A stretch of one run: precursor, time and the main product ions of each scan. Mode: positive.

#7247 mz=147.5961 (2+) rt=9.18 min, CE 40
[
84.0446 / 1.000
85.0479 / 0.136
101.0713 / 0.047
102.0553 / 0.100
130.0502 / 0.672
131.0539 / 0.153
]

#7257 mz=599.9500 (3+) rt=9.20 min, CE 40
[
129.1025 / 0.512
171.0768 / 0.387
175.1197 / 0.303
189.0874 / 0.423
217.0829 / 0.600
445.2532 / 0.789
574.2931 / 0.415
661.3283 / 1.000
790.8782 / 0.377
1023.4232 / 0.326
]

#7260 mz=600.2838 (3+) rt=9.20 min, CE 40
[
129.1025 / 0.622
171.0761 / 0.433
189.0875 / 0.548
217.0829 / 0.597
445.2516 / 1.000
446.2560 / 0.417
661.3284 / 0.889
662.3302 / 0.516
791.3854 / 0.465
1024.4312 / 0.324
]

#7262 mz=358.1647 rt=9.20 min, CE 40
[
90.0916 / 0.063
123.0117 / 0.074
212.0957 / 1.000
]

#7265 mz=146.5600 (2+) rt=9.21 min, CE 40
[
84.0446 / 1.000
101.0710 / 0.063
130.0502 / 0.763
]

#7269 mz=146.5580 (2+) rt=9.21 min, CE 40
[
84.0447 / 1.000
101.0713 / 0.073
130.0503 / 0.847
]

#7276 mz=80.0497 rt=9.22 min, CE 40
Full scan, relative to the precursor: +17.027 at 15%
[
50.4581 / 0.022
80.0497 / 1.000
]

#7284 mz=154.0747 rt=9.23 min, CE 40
[
89.0551 / 1.000
107.0658 / 0.309
136.0641 / 0.264
154.0748 / 0.090
]

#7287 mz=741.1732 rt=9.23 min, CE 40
[
60.0086 / 0.732
64.4370 / 0.768
66.4073 / 0.832
75.9305 / 0.869
116.6862 / 0.841
127.7215 / 0.868
230.9359 / 1.000
]

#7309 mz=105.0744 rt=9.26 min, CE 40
[
53.0388 / 0.256
77.0387 / 0.330
88.0476 / 0.358
95.0494 / 1.000
103.0539 / 0.305
]

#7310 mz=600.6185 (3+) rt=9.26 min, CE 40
[
129.1026 / 0.982
171.0774 / 0.639
189.0872 / 0.561
217.0826 / 0.838
445.2540 / 0.950
446.2556 / 0.494
661.3293 / 1.000
662.3331 / 0.829
791.8860 / 0.873
1025.4283 / 0.521
]

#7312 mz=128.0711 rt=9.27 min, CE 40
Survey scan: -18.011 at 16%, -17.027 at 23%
[
82.0290 / 0.155
82.0655 / 0.976
119.9429 / 0.124
128.0711 / 1.000
]

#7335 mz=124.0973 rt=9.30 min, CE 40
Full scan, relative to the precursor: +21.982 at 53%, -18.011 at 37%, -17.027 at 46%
[
81.0589 / 0.646
83.0606 / 0.761
85.9672 / 0.589
96.0449 / 0.776
112.0394 / 1.000
]

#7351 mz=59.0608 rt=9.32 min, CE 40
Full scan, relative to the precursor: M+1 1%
[
59.0608 / 1.000
]

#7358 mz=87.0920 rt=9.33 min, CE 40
[
70.0290 / 0.352
70.0653 / 0.417
87.0921 / 1.000
]

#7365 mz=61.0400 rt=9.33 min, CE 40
[
53.9763 / 0.013
61.0400 / 1.000
]

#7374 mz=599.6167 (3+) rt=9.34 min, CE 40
[
129.1028 / 0.785
171.0770 / 0.428
189.0871 / 0.602
217.0830 / 0.587
445.2520 / 0.952
574.2988 / 0.592
661.3258 / 1.000
790.8842 / 0.361
791.3835 / 0.450
1023.4273 / 0.359
]

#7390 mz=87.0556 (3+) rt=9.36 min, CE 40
[
69.3738 / 0.122
70.0290 / 0.256
70.0654 / 1.000
78.2919 / 0.110
81.2554 / 0.110
87.0556 / 0.291
143.1042 / 0.130
154.6855 / 0.119
229.3007 / 0.135
]

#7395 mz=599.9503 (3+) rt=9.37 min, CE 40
[
129.1030 / 0.662
171.0768 / 0.393
189.0874 / 0.515
217.0827 / 0.531
445.2520 / 1.000
574.2943 / 0.423
661.3279 / 0.929
790.8805 / 0.401
791.3807 / 0.344
1023.4281 / 0.379
]

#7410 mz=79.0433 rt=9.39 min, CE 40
[
61.0110 / 0.250
63.9980 / 1.000
79.0434 / 0.192
]

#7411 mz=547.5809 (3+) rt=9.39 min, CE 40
[
118.0866 / 0.776
120.0817 / 0.819
129.1027 / 1.000
175.1084 / 0.784
179.8301 / 0.297
186.1236 / 0.331
189.0872 / 0.362
199.0715 / 0.332
211.7266 / 0.303
217.0833 / 0.480
]

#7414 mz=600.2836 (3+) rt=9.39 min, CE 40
[
129.0660 / 0.436
129.1021 / 0.811
171.0767 / 0.469
175.1195 / 0.474
189.0882 / 0.794
217.0829 / 0.900
445.2516 / 1.000
661.3260 / 0.761
662.3325 / 0.607
791.3831 / 0.527
]

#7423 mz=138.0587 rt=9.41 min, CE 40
[
76.0304 / 0.317
91.0495 / 0.374
93.0253 / 0.219
96.0450 / 0.332
111.0918 / 0.261
131.9970 / 0.248
138.0552 / 1.000
]

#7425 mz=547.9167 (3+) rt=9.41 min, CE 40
[
118.0864 / 0.808
120.0814 / 0.830
129.0659 / 0.269
129.1025 / 1.000
169.0603 / 0.172
171.0772 / 0.331
175.1082 / 0.725
189.0876 / 0.446
217.0822 / 0.758
1151.1599 / 0.163
]

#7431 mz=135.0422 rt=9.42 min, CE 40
[
69.7925 / 0.269
73.0650 / 1.000
84.1220 / 0.243
89.0364 / 0.302
89.0596 / 0.300
89.3856 / 0.246
92.6008 / 0.286
116.7934 / 0.252
]

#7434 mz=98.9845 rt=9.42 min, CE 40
[
82.0289 / 0.048
98.9845 / 1.000
]

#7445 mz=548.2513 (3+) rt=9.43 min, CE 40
[
118.0866 / 0.858
120.0810 / 0.700
126.0560 / 0.267
129.0664 / 0.210
129.1025 / 1.000
171.0770 / 0.376
175.1084 / 0.430
189.0881 / 0.253
199.0722 / 0.189
217.0818 / 0.689
]

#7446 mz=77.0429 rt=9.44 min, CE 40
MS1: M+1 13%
[
63.4787 / 0.403
77.0429 / 1.000
]

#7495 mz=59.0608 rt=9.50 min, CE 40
[
59.0607 / 1.000
]

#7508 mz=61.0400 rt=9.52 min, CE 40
[
61.0400 / 1.000
]

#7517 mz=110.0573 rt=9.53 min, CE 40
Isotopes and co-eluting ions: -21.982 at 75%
[
63.0485 / 1.000
74.0363 / 0.049
83.0605 / 0.055
92.0467 / 0.140
110.0605 / 0.076
]

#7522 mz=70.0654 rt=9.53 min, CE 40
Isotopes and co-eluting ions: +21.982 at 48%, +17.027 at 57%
[
68.0498 / 0.015
70.0654 / 1.000
]

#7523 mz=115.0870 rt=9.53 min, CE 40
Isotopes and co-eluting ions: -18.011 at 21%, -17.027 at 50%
[
55.0546 / 0.072
56.0656 / 0.047
69.0701 / 0.046
70.0654 / 1.000
71.0688 / 0.069
72.0810 / 0.091
74.9377 / 0.071
80.0576 / 0.055
98.0605 / 0.190
115.0867 / 0.359
]

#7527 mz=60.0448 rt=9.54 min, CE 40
[
60.0448 / 1.000
60.0811 / 0.153
]

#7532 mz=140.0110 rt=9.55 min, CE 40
[
63.2533 / 0.184
70.0652 / 0.217
116.9726 / 1.000
]

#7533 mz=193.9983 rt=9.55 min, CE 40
[
59.0495 / 0.042
71.0732 / 0.166
72.0810 / 1.000
123.0113 / 0.468
135.0443 / 0.101
147.0810 / 0.048
176.9721 / 0.064
]

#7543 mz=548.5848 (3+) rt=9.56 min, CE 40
[
118.0864 / 0.696
120.0810 / 0.881
129.1023 / 1.000
175.1091 / 0.454
189.0877 / 0.423
217.0824 / 0.352
304.2222 / 0.248
604.2806 / 0.265
909.5374 / 0.246
1255.9019 / 0.256
]

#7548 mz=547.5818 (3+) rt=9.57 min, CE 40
[
118.0868 / 0.979
120.0812 / 0.687
129.0661 / 0.236
129.1027 / 1.000
171.0766 / 0.318
175.1083 / 0.647
189.0874 / 0.385
199.0716 / 0.260
217.0827 / 0.339
876.3497 / 0.227
]

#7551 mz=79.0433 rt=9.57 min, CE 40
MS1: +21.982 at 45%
[
56.1704 / 0.087
61.0110 / 0.266
62.0189 / 0.112
63.9944 / 0.142
63.9980 / 1.000
79.0432 / 0.151
]

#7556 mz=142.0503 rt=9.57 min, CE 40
[
170.8554 / 0.843
304.2319 / 1.000
895.0189 / 0.887
953.0673 / 0.748
]

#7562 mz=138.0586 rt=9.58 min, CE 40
[
76.0303 / 1.000
91.0495 / 0.428
101.8536 / 0.436
138.0561 / 0.889
]

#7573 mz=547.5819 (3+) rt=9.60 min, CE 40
[
118.0867 / 0.873
120.0813 / 0.670
129.1026 / 1.000
169.0617 / 0.162
171.0772 / 0.288
175.1085 / 0.486
189.0878 / 0.456
217.0824 / 0.583
226.1189 / 0.160
1615.2275 / 0.158
]

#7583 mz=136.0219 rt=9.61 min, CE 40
[
109.0109 / 0.048
136.0220 / 1.000
]

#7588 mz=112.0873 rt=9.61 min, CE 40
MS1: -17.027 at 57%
[
70.0654 / 1.000
71.0686 / 0.128
95.0604 / 0.377
112.0883 / 0.117
]

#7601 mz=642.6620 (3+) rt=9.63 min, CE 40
[
173.1293 / 0.151
189.0871 / 0.303
217.0824 / 0.186
312.3504 / 0.150
561.3332 / 0.119
642.6617 / 1.000
758.2707 / 0.102
761.4474 / 0.114
1158.2050 / 0.120
1526.5966 / 0.125
]

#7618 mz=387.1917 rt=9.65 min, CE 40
[
90.0916 / 0.047
212.0957 / 1.000
254.0054 / 0.058
]

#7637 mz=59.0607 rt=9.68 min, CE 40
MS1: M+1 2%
[
59.0608 / 1.000
]

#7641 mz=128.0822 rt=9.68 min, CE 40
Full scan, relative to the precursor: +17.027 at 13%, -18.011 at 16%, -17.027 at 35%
[
82.0654 / 1.000
]

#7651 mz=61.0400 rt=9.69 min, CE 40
[
61.0400 / 1.000
]

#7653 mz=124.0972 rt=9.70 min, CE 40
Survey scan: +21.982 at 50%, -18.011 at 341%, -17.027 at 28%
[
83.0607 / 0.671
96.0445 / 1.000
]

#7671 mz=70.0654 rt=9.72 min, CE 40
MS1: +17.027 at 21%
[
68.0499 / 0.015
70.0654 / 1.000
]

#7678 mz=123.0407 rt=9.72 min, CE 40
[
67.0544 / 0.378
81.0701 / 1.000
95.0859 / 0.346
100.0248 / 0.935
]

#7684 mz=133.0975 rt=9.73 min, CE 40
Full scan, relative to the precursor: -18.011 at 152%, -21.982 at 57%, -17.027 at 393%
[
70.0655 / 1.000
105.0703 / 0.824
123.8699 / 0.407
]

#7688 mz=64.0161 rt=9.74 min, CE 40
[
50.1841 / 1.000
]

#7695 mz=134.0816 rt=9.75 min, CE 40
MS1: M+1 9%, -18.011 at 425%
[
66.0249 / 0.540
74.0238 / 1.000
78.9727 / 0.588
]

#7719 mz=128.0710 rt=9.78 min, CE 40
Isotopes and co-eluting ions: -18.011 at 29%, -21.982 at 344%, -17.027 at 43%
[
65.9632 / 0.239
82.0655 / 0.982
111.0548 / 0.274
128.0711 / 1.000
]

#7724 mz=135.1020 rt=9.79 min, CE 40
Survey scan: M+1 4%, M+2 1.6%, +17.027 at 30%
[
73.0651 / 1.000
]

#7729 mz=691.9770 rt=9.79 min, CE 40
[
635.9320 / 0.902
636.4352 / 1.000
662.3200 / 0.555
677.3104 / 0.738
679.4399 / 0.528
686.8568 / 0.595
687.4891 / 0.524
688.1590 / 0.787
]

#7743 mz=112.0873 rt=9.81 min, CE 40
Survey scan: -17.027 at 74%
[
70.0653 / 0.499
89.0025 / 0.376
95.0607 / 1.000
112.0879 / 0.457
]

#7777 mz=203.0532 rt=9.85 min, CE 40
[
84.0809 / 0.339
96.0858 / 0.201
97.0291 / 0.186
105.0696 / 0.165
107.9359 / 0.163
112.1123 / 0.379
129.1391 / 0.269
158.9617 / 0.171
161.0965 / 0.243
203.0535 / 1.000
]

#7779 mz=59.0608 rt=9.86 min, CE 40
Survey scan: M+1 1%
[
59.0607 / 1.000
]

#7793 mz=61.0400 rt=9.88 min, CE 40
[
61.0400 / 1.000
]

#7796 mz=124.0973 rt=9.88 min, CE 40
[
52.9254 / 0.785
83.0603 / 1.000
96.0447 / 0.864
107.0604 / 0.913
]

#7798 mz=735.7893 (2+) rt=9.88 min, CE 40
[
103.0542 / 0.113
110.0717 / 0.299
120.0812 / 1.000
121.0847 / 0.089
129.1027 / 0.300
130.0656 / 0.148
132.0811 / 0.091
136.0763 / 0.166
159.0922 / 0.219
177.1024 / 0.158
]

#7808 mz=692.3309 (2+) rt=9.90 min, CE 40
[
103.0545 / 0.107
110.0717 / 0.269
120.0812 / 1.000
121.0845 / 0.078
129.1027 / 0.288
130.0657 / 0.098
132.0817 / 0.076
136.0766 / 0.127
159.0921 / 0.205
177.1026 / 0.139
]

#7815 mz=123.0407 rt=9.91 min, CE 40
[
81.0700 / 1.000
100.0248 / 0.891
118.0354 / 0.593
]

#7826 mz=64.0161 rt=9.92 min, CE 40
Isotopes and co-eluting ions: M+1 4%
[
52.9203 / 1.000
54.9087 / 0.833
56.0308 / 0.891
56.1209 / 0.819
56.1942 / 0.837
56.4766 / 0.866
56.8018 / 0.835
57.9336 / 0.857
60.4533 / 0.861
61.7968 / 0.822
]

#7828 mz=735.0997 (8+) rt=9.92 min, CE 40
[
636.3091 / 0.591
711.1115 / 0.614
747.8544 / 0.717
770.3717 / 0.622
770.9709 / 0.800
790.9089 / 0.623
795.4518 / 1.000
800.9182 / 0.642
801.0680 / 0.729
872.3364 / 0.967
]

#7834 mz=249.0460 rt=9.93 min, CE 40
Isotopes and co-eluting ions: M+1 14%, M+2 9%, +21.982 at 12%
[
77.0099 / 0.378
77.0276 / 0.678
118.0777 / 0.053
124.0188 / 1.000
126.0345 / 0.426
155.9910 / 0.991
158.0068 / 0.093
161.0965 / 0.220
202.0369 / 0.115
249.0459 / 0.780
]

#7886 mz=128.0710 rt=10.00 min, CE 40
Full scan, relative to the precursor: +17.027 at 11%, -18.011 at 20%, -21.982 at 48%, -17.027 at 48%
[
82.0655 / 1.000
128.0710 / 0.833
]

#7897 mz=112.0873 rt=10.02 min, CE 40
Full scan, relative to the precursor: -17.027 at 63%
[
67.0788 / 0.195
70.0655 / 0.248
95.0607 / 1.000
112.0879 / 0.347
]

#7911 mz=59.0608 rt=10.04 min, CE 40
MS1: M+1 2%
[
55.0198 / 0.006
59.0607 / 1.000
]

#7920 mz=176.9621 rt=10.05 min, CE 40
[
98.9845 / 0.323
121.0287 / 0.047
149.0237 / 0.575
158.9612 / 1.000
176.9612 / 0.337
]

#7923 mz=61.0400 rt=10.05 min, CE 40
[
57.7886 / 0.010
61.0400 / 1.000
]

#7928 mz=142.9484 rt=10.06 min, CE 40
[
109.2604 / 0.824
128.3024 / 1.000
142.9487 / 0.917
]

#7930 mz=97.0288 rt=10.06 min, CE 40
[
69.0336 / 0.313
69.0449 / 0.214
70.0653 / 0.158
97.0288 / 1.000
]

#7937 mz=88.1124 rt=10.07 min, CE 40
[
70.0654 / 1.000
88.1126 / 0.153
]

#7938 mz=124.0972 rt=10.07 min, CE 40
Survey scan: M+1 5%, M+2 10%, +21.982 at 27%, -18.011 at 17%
[
96.0447 / 1.000
]

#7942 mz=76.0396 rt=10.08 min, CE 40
[
58.0656 / 1.000
61.7825 / 0.432
62.4975 / 0.443
]

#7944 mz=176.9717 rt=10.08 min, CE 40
[
98.9845 / 0.315
121.0287 / 0.051
149.0237 / 0.507
158.9612 / 1.000
176.9736 / 0.248
]

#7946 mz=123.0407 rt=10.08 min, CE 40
[
79.0553 / 0.369
81.0703 / 1.000
82.0139 / 0.541
100.0250 / 0.693
]

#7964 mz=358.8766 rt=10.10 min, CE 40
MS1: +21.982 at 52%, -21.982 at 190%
[
260.8998 / 1.000
278.8861 / 0.072
340.9056 / 0.041
358.8764 / 0.215
]

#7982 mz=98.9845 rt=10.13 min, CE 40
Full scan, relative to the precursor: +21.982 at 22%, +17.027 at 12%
[
82.0289 / 0.021
98.9845 / 1.000
]

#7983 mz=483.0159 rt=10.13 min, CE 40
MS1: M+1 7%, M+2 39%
[
131.9414 / 0.141
172.9866 / 0.173
214.9787 / 0.211
218.9914 / 0.119
232.9901 / 0.192
260.9846 / 0.205
330.0240 / 1.000
353.9747 / 0.219
361.9964 / 0.309
483.0161 / 0.271
]

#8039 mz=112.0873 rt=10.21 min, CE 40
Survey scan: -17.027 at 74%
[
95.0603 / 1.000
112.0870 / 0.403
]

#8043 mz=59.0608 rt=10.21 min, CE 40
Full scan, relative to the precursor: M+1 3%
[
59.0607 / 1.000
]

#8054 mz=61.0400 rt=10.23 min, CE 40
[
61.0400 / 1.000
]

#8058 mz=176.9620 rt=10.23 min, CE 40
[
96.9955 / 0.041
98.9845 / 0.314
121.0288 / 0.045
149.0239 / 0.464
158.9613 / 1.000
176.9619 / 0.484
]

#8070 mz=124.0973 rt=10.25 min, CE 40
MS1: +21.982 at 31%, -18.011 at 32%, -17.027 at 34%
[
67.8817 / 0.811
76.9234 / 0.757
96.0447 / 1.000
]

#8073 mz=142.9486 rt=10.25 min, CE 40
[
54.1881 / 0.345
126.0915 / 1.000
]

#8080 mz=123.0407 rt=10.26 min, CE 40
[
53.9800 / 0.327
59.9962 / 0.394
79.0741 / 0.348
81.0702 / 1.000
100.0245 / 0.926
106.1461 / 0.347
]

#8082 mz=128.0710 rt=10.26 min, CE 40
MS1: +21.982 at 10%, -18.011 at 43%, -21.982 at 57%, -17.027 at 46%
[
82.0654 / 1.000
128.0715 / 0.576
]

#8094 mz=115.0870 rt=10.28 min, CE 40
[
72.0810 / 0.715
74.9376 / 0.300
98.0603 / 0.683
103.9974 / 0.207
115.0870 / 1.000
]

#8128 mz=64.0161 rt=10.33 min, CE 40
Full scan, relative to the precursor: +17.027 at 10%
[
51.4680 / 0.856
52.3001 / 0.851
60.6030 / 1.000
]

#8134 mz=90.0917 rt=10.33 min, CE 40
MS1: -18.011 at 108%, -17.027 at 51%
[
72.0810 / 1.000
90.0916 / 0.506
]

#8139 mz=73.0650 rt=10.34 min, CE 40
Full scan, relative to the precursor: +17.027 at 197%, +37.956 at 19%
[
56.0501 / 0.316
73.0650 / 1.000
]

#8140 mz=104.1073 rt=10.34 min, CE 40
[
57.0341 / 0.385
86.0602 / 1.000
104.1071 / 0.527
]

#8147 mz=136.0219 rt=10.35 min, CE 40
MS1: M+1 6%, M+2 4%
[
109.0108 / 0.056
136.0220 / 1.000
]

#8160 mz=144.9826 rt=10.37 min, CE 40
[
80.1889 / 0.337
106.4113 / 0.386
121.9667 / 1.000
136.5867 / 0.347
]

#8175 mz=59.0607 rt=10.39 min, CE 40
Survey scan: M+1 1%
[
59.0607 / 1.000
]

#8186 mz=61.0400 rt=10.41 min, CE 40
[
61.0400 / 1.000
]

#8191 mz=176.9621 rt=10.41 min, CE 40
[
98.9844 / 0.316
149.0237 / 0.400
158.9611 / 1.000
176.9615 / 0.386
]

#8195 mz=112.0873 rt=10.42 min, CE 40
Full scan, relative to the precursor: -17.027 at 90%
[
95.0608 / 1.000
112.0874 / 0.343
]

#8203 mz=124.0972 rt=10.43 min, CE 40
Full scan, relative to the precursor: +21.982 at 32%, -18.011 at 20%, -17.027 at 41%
[
54.9890 / 1.000
]

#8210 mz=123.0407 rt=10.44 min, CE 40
[
67.0543 / 0.512
81.0703 / 0.834
100.0245 / 1.000
105.0825 / 0.451
]

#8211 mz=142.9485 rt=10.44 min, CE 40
[
74.9213 / 0.321
110.1481 / 0.381
126.0914 / 1.000
]

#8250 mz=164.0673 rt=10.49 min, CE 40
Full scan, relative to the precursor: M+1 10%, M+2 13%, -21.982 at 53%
[
82.0139 / 0.608
100.0247 / 1.000
102.0553 / 0.161
105.0340 / 0.166
106.0373 / 0.251
118.0350 / 0.223
118.0792 / 0.100
120.0210 / 0.088
164.0696 / 0.201
]

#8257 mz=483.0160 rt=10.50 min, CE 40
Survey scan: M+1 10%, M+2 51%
[
101.9853 / 0.151
162.0689 / 0.139
172.9859 / 0.171
218.9912 / 0.169
232.9883 / 0.180
260.9841 / 0.344
330.0250 / 1.000
353.9733 / 0.171
361.9955 / 0.217
483.0104 / 0.263
]

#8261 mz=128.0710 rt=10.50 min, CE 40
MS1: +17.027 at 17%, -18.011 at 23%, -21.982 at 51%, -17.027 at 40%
[
82.0654 / 1.000
128.0712 / 0.873
]

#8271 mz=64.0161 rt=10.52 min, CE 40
[
51.0883 / 1.000
]

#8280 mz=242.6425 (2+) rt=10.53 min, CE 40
[
58.0658 / 0.186
84.0810 / 0.615
88.0397 / 0.396
98.9845 / 0.317
134.0453 / 0.249
153.6132 / 0.276
185.1289 / 0.208
240.1716 / 0.293
242.6422 / 1.000
306.2182 / 0.211
]

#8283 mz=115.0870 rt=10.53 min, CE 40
[
70.0650 / 0.201
72.0811 / 0.390
74.9380 / 0.626
89.0862 / 0.196
92.9482 / 0.272
98.0604 / 0.661
115.0871 / 1.000
]

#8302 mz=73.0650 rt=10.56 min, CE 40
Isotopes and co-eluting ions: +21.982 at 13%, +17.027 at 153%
[
56.9887 / 0.191
73.0651 / 1.000
]

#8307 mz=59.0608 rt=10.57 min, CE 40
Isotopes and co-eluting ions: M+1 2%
[
59.0607 / 1.000
]

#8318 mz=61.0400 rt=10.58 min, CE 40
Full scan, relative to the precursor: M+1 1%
[
61.0400 / 1.000
]

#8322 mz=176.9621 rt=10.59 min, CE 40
[
74.0238 / 0.042
88.0395 / 0.055
98.9845 / 0.289
121.0288 / 0.041
149.0238 / 0.400
158.9612 / 1.000
176.9610 / 0.261
]

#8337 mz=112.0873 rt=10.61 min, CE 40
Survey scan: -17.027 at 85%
[
70.0653 / 0.287
89.0022 / 0.551
95.0605 / 1.000
]

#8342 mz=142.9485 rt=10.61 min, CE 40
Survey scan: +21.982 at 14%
[
56.8712 / 0.880
61.4958 / 0.955
73.8242 / 0.935
85.8773 / 0.882
96.1073 / 0.954
131.4200 / 1.000
134.3531 / 0.865
]

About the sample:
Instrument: Thermo Q Exactive HF-X Orbitrap
This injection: run type: pooled QC; method: positive ion data-dependent MS/MS; material: Blood (serum); chromatography: HILIC; SeQuant ZIC- pHILIC (150 x 2.1mm,5um)
Project: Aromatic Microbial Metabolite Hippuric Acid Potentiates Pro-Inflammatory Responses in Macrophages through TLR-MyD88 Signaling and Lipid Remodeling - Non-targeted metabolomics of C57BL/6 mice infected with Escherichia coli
